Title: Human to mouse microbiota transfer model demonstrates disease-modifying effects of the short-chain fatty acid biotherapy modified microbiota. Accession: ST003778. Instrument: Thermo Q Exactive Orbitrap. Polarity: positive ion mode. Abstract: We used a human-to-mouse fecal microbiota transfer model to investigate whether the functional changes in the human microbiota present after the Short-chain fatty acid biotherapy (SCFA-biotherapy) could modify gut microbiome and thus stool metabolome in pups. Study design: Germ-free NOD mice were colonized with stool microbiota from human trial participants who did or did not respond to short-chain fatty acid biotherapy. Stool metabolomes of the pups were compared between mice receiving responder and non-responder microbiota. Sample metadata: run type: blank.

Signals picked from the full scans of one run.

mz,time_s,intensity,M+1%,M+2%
290.8326,1000,1.4e5,62,-
277.0830,1000,1.2e5,-,-
454.6983,1001,1.2e5,-,-
160.8946,1001,1.1e5,-,-
176.9368,1001,9.1e4,-,-
107.0656,1001,9.0e4,-,-
334.7882,1001,1.9e5,-,-
876.5694,1001,1.6e5,-,-
94.9234,1001,1.5e5,-,-
114.8933,1001,1.5e5,-,-
380.7851,1001,1.3e5,-,-
146.1595,1001,9.8e4,-,-
144.9767,1001,8.6e4,-,-
245.9787,1002,2.1e5,-,-
293.0905,1002,1.0e5,-,-
129.0661,1002,9.5e4,-,-
562.7255,1002,9.2e4,-,-
422.8154,1003,2.5e5,-,-
126.0777,1003,2.0e5,-,-
536.6760,1003,1.8e5,-,-
498.7249,1003,1.3e5,-,-
742.6578,1003,1.1e5,-,-
744.6639,1004,1.2e5,-,-
290.0049,1004,1.1e5,-,-
273.2011,1004,1.0e5,-,-
340.3149,1004,9.2e4,-,-
218.8664,1005,4.5e5,-,-
322.8584,1005,3.3e5,-,-
760.6384,1005,2.3e5,-,-
372.7523,1005,2.3e5,-,-
778.6105,1005,1.4e5,-,-
762.6370,1005,1.3e5,-,-
598.6832,1005,1.2e5,-,-
179.1072,1005,1.1e5,-,-
576.7009,1006,3.2e5,-,-
140.9179,1006,2.7e5,-,-
862.5933,1006,1.2e5,-,-
307.2134,1006,9.4e4,-,-
240.8743,1006,8.8e4,-,-
343.1545,1006,8.6e4,-,-
838.6128,1007,1.9e5,-,-
619.6890,1007,1.0e5,-,-
176.8886,1008,1.8e5,-,-
226.0847,1008,1.2e5,-,-
236.8388,1008,1.0e5,-,-
139.9783,1008,9.8e4,-,-
472.3780,1008,9.5e4,-,-
140.0217,1009,1.1e5,-,-
614.6571,1009,9.8e4,-,-
372.7794,1010,1.5e5,-,-
200.9212,1010,1.2e5,-,-
129.1025,1010,1.2e5,-,-
115.1232,1010,1.0e5,-,-
424.8128,1010,9.9e4,-,-
102.0340,1010,9.2e4,-,-
326.2815,1010,9.2e4,-,-
340.3033,1011,2.4e5,-,-
152.1131,1011,1.3e5,-,-
277.7313,1011,9.2e4,-,-
412.1929,1012,1.9e5,-,-
425.2052,1012,1.1e5,-,-
277.0832,1012,1.0e5,-,-
378.7170,1012,9.1e4,-,-
152.0710,1013,1.4e5,-,-
150.0272,1013,1.1e5,-,-
214.1189,1013,1.0e5,-,-
668.6705,1013,9.9e4,-,-
416.2395,1013,9.5e4,-,-
188.1035,1013,9.1e4,-,-
340.2046,1014,1.1e5,-,-
380.7846,1014,1.0e5,-,-
176.9047,1015,1.6e5,-,-
218.1870,1015,1.1e5,-,-
398.2298,1015,9.6e4,-,-
132.0659,1015,8.9e4,-,-
160.8946,1015,8.9e4,-,-
333.1657,1016,1.2e5,-,-
880.5685,1016,1.2e5,-,-
273.0742,1016,9.7e4,-,-
962.5491,1016,9.3e4,-,-
618.6915,1016,9.1e4,-,-
340.3029,1017,2.0e5,-,-
340.1913,1017,1.4e5,-,-
340.3391,1017,1.3e5,-,-
373.2585,1017,9.2e4,-,-
844.6229,1017,9.1e4,-,-
265.2393,1017,8.7e4,-,-
661.6820,1018,8.7e4,-,-
798.5948,1019,9.9e4,-,-
111.0555,1019,9.7e4,-,-
425.2046,1019,9.5e4,-,-
198.0768,1021,1.0e5,-,-
356.7791,1021,1.0e5,-,-
128.0820,1021,8.6e4,-,-
201.1318,1022,1.1e5,-,-
340.7188,1022,1.1e5,-,-
413.7916,1022,1.1e5,-,-
221.1177,1022,8.8e4,-,-
157.1088,1022,8.7e4,-,-
370.2318,1023,9.4e4,-,-
274.1405,1023,9.0e4,-,-
462.3506,1025,1.2e5,-,-
210.1370,1025,1.1e5,-,-
284.1977,1025,1.1e5,-,-
340.2038,1026,1.6e5,-,-
340.3280,1026,1.5e5,-,-
176.9016,1026,9.6e4,-,-
193.1344,1026,9.6e4,-,-
114.1280,1026,9.0e4,-,-
174.1131,1026,8.6e4,-,-
453.2780,1027,1.6e5,-,-
398.3250,1027,1.4e5,-,-
340.1799,1027,1.1e5,-,-
538.6725,1027,9.0e4,-,-
297.1450,1027,8.9e4,-,-
254.1027,1028,1.2e5,-,-
196.1815,1028,9.6e4,-,-
214.1190,1028,8.9e4,-,-
338.8079,1029,1.2e5,-,-
132.0659,1029,1.0e5,-,-
204.1240,1029,9.0e4,-,-
308.2188,1029,8.6e4,-,-
340.1902,1030,1.8e5,-,-
212.1378,1030,9.7e4,-,-
844.6189,1030,9.4e4,-,-
117.0661,1030,1.0e5,-,-
407.2323,1035,1.6e5,-,-
242.1868,1035,1.2e5,-,-
456.7244,1036,9.5e4,-,-
444.7967,1037,1.6e5,-,-
270.0835,1037,1.0e5,-,-
268.1910,1037,9.7e4,-,-
212.0677,1037,9.6e4,-,-
172.1701,1037,9.3e4,-,-
348.2579,1037,9.0e4,-,-
132.9650,1038,1.2e5,-,-
148.0396,1038,9.2e4,-,-
211.1446,1038,9.0e4,-,-
628.7335,1039,1.2e5,-,-
382.7952,1040,1.4e5,-,-
644.7077,1040,1.3e5,-,-
277.7313,1040,1.2e5,-,-
318.8126,1041,1.0e5,-,-
420.7520,1041,9.6e4,-,-
520.6997,1042,2.1e5,-,-
462.3507,1042,1.4e5,-,-
90.0915,1043,2.1e5,-,-
544.7526,1043,1.1e5,-,-
340.8047,1044,1.3e5,-,-
218.0430,1045,1.4e5,-,-
274.8589,1045,9.6e4,-,-
272.1727,1046,2.0e5,-,-
472.3783,1047,1.3e5,-,-
438.7529,1047,1.2e5,-,-
118.1229,1047,1.1e5,-,-
197.1292,1047,1.0e5,-,-
196.1817,1047,9.9e4,-,-
316.8145,1048,3.1e5,-,-
356.8063,1048,1.6e5,-,-
352.2536,1048,1.1e5,-,-
321.0951,1048,1.0e5,-,-
273.2012,1048,1.0e5,-,-
227.1993,1048,1.0e5,-,-
366.8213,1048,1.2e5,-,-
440.7515,1048,9.0e4,-,-
238.1441,1049,1.0e5,-,-
111.0443,1049,9.1e4,-,-
102.0340,1050,1.2e5,-,-
180.1028,1050,1.1e5,-,-
428.8220,1050,1.0e5,-,-
340.3034,1051,2.8e5,-,-
340.2943,1051,1.8e5,-,-
322.8328,1051,1.5e5,-,-
390.2244,1051,1.0e5,-,-
244.8841,1051,9.2e4,-,-
382.7896,1052,1.9e5,-,-
198.0766,1052,8.7e4,-,-
590.7794,1053,9.1e4,-,-
422.7792,1055,1.4e5,-,-
504.7266,1055,1.3e5,-,-
136.9463,1055,9.7e4,-,-
424.7750,1056,9.2e4,-,-
266.8659,1057,3.3e5,-,-
340.2049,1057,1.2e5,-,-
178.1232,1057,1.2e5,-,-
201.1318,1057,1.1e5,-,-
227.1525,1057,9.4e4,-,-
228.1234,1058,1.2e5,-,-
302.5655,1058,8.6e4,-,-
206.1042,1059,3.1e5,-,-
340.3266,1059,1.6e5,-,-
212.0576,1059,1.4e5,-,-
202.0482,1061,8.7e4,-,-
300.8407,1062,3.4e5,-,-
350.8475,1062,1.1e5,-,-
472.7771,1062,1.0e5,-,-
213.1237,1062,8.6e4,-,-
161.0796,1063,2.0e5,-,-
306.8587,1063,1.4e5,-,-
340.3409,1063,1.3e5,-,-
328.8664,1063,1.2e5,-,-
241.1186,1063,8.8e4,-,-
340.1915,1064,2.0e5,-,-
146.9259,1064,1.7e5,-,-
406.8050,1064,1.5e5,-,-
212.0623,1064,1.4e5,-,-
358.8333,1065,9.2e4,-,-
209.0692,1066,1.6e5,-,-
258.8851,1067,1.0e5,-,-
324.8587,1068,2.1e5,-,-
102.0341,1068,1.7e5,-,-
122.5474,1068,1.5e5,-,-
488.7514,1068,1.3e5,-,-
318.8435,1068,1.2e5,-,-
166.0649,1069,1.1e5,-,-
242.9112,1070,1.5e5,-,-
276.8869,1070,1.0e5,-,-
466.7633,1070,9.9e4,-,-
334.8741,1071,9.7e4,-,-
328.8658,1072,9.6e4,-,-
250.8925,1073,2.8e5,-,-
310.0757,1073,1.4e5,-,-
307.2136,1073,9.6e4,-,-
297.1448,1073,8.8e4,-,-
129.1025,1074,9.9e4,-,-
227.1392,1074,9.4e4,-,-
416.2394,1074,9.3e4,-,-
290.8851,1075,1.4e5,-,-
390.8307,1075,1.4e5,-,-
212.1233,1075,1.2e5,-,-
556.7526,1075,9.6e4,-,-
340.2042,1076,1.3e5,-,-
456.8045,1076,9.5e4,-,-
184.9206,1077,3.7e5,-,-
212.1124,1077,1.5e5,-,-
212.0683,1077,1.2e5,-,-
284.8673,1078,4.1e5,-,-
252.8711,1078,1.0e5,-,-
312.8926,1078,9.3e4,-,-
215.1758,1078,9.0e4,-,-
450.7886,1079,1.1e5,-,-
96.9575,1079,4.5e5,-,-
165.0679,1079,1.1e5,-,-
296.9186,1079,9.5e4,-,-
236.8970,1080,1.7e5,-,-
152.1131,1080,1.2e5,-,-
285.7432,1081,2.4e5,-,-
342.2661,1081,1.2e5,-,-
308.8853,1082,2.3e5,-,-
292.9090,1082,1.4e5,-,-
156.1136,1082,8.8e4,-,-
374.8570,1083,1.5e5,-,-
98.0714,1083,1.4e5,-,-
117.0791,1083,1.3e5,-,-
342.8589,1083,1.1e5,-,-
210.1370,1083,9.9e4,-,-
340.8044,1084,1.2e5,-,-
326.8839,1084,1.0e5,-,-
227.1993,1084,1.0e5,-,-
193.1343,1085,8.7e4,-,-
212.0617,1086,1.2e5,-,-
474.8048,1086,9.1e4,-,-
263.9110,1087,1.0e5,-,-
137.0600,1087,9.1e4,-,-
220.9201,1088,1.5e5,-,-
368.8433,1088,9.8e4,-,-
120.0658,1088,8.9e4,-,-
200.1209,1089,2.6e5,-,-
260.9123,1089,1.3e5,-,-
274.9106,1089,1.1e5,-,-
288.1071,1089,8.8e4,-,-
195.9751,1089,8.8e4,-,-
440.8286,1090,8.6e4,-,-
168.9465,1091,3.2e5,-,-
234.9183,1091,2.6e5,-,-
434.8143,1091,1.2e5,-,-
318.9005,1091,1.0e5,-,-
384.8154,1091,9.3e4,-,-
134.0815,1091,8.8e4,-,-
253.0822,1092,2.0e5,-,-
226.9370,1092,1.9e5,-,-
702.4961,1092,9.7e4,-,-
202.0695,1093,9.9e4,-,-
286.8598,1098,1.4e5,-,-
157.1089,1098,1.4e5,-,-
360.1823,1100,8.9e4,-,-
171.9599,1101,1.5e5,-,-
476.7976,1101,1.1e5,-,-
227.1388,1101,9.7e4,-,-
297.1448,1101,9.4e4,-,-
212.1294,1102,2.6e5,-,-
340.2040,1102,1.8e5,-,-
212.0681,1102,1.6e5,-,-
310.8776,1102,1.2e5,-,-
250.1894,1102,9.5e4,-,-
302.8996,1102,8.8e4,-,-
340.3168,1103,1.9e5,-,-
212.0615,1103,1.8e5,-,-
240.1446,1103,1.2e5,-,-
211.1446,1103,9.7e4,-,-
115.1232,1103,9.5e4,-,-
362.2415,1103,9.2e4,-,-
166.1080,1103,9.1e4,-,-
453.2375,1103,8.9e4,-,-
215.1758,1105,9.1e4,-,-
168.1253,1106,9.4e4,-,-
702.4962,1106,8.9e4,-,-
86.0966,1107,1.4e5,-,-
172.1701,1108,8.6e4,-,-
212.0565,1109,1.4e5,-,-
326.8525,1109,1.0e5,-,-
273.2011,1109,9.7e4,-,-
320.8346,1110,1.4e5,-,-
180.1029,1110,9.6e4,-,-
360.1819,1113,9.5e4,-,-
238.8890,1114,3.1e5,-,-
383.2179,1114,1.6e5,-,-
145.9859,1114,1.1e5,-,-
239.1497,1114,1.1e5,-,-
186.1607,1114,9.7e4,-,-
198.0767,1114,8.7e4,-,-
204.9137,1114,4.3e5,-,-
154.1090,1114,1.2e5,-,-
220.1337,1114,1.1e5,-,-
340.3154,1116,1.3e5,-,-
285.2416,1118,4.7e5,-,-
322.8262,1118,1.1e5,-,-
129.0662,1118,9.6e4,-,-
462.8508,1118,8.6e4,-,-
128.1437,1119,3.3e5,-,-
111.0555,1119,1.0e5,-,-
228.1234,1119,8.9e4,-,-
404.8096,1119,8.7e4,-,-
239.9230,1120,2.8e5,-,-
220.8875,1120,2.3e5,-,-
177.9487,1120,1.4e5,-,-
264.8682,1120,1.1e5,-,-
216.9071,1120,9.1e4,-,-
379.2379,1120,8.7e4,-,-
100.1124,1122,1.9e5,-,-
217.9412,1122,1.5e5,-,-
195.9594,1122,1.0e5,-,-
158.9129,1123,1.5e5,-,-
210.1370,1123,9.2e4,-,-
143.0112,1123,8.9e4,-,-
198.1240,1123,8.6e4,-,-
260.0018,1124,2.1e5,-,-
224.9796,1124,1.9e5,-,-
342.2660,1124,1.7e5,-,-
398.8044,1124,1.6e5,-,-
339.8701,1124,1.1e5,-,-
197.1291,1124,9.1e4,-,-
340.1917,1125,2.0e5,-,-
340.2942,1125,1.9e5,-,-
212.0621,1125,1.5e5,-,-
212.1123,1125,1.4e5,-,-
356.8014,1125,9.7e4,-,-
204.0883,1125,9.2e4,-,-
159.1690,1125,9.1e4,-,-
324.8499,1126,9.7e4,-,-
147.1495,1126,8.7e4,-,-
202.9979,1127,2.4e5,-,-
319.8799,1127,1.9e5,-,-
212.1762,1127,1.5e5,-,-
238.1444,1127,1.1e5,-,-
404.8183,1127,1.1e5,-,-
198.8967,1128,2.9e5,-,-
382.8383,1128,2.1e5,-,-
341.8617,1128,1.5e5,-,-
221.0084,1128,1.1e5,-,-
518.7547,1128,1.1e5,-,-
274.9327,1128,8.8e4,-,-
281.9213,1128,8.6e4,-,-
306.8521,1129,2.0e5,-,-
420.7842,1129,1.9e5,-,-
340.2040,1129,1.8e5,-,-
257.9330,1129,1.7e5,-,-
236.9859,1129,1.7e5,-,-
278.8627,1129,1.6e5,-,-
292.9424,1129,1.2e5,-,-
254.8629,1129,1.1e5,-,-
300.8345,1129,9.2e4,-,-
240.9571,1130,2.8e5,-,-
180.8950,1130,2.7e5,-,-
340.8282,1130,2.6e5,-,-
340.3283,1130,2.4e5,-,-
212.1294,1130,2.2e5,-,-
325.8841,1130,1.1e5,-,-
183.9658,1130,1.0e5,-,-
158.6338,1130,1.0e5,-,-
297.8982,1131,2.0e5,-,-
442.7687,1131,1.1e5,-,-
199.9308,1132,2.5e5,-,-
240.9066,1132,1.2e5,-,-
380.8200,1132,1.1e5,-,-
223.9455,1134,1.8e5,-,-
270.8854,1136,2.2e5,-,-
548.7340,1136,8.8e4,-,-
340.2943,1137,1.5e5,-,-
212.0618,1137,1.3e5,-,-
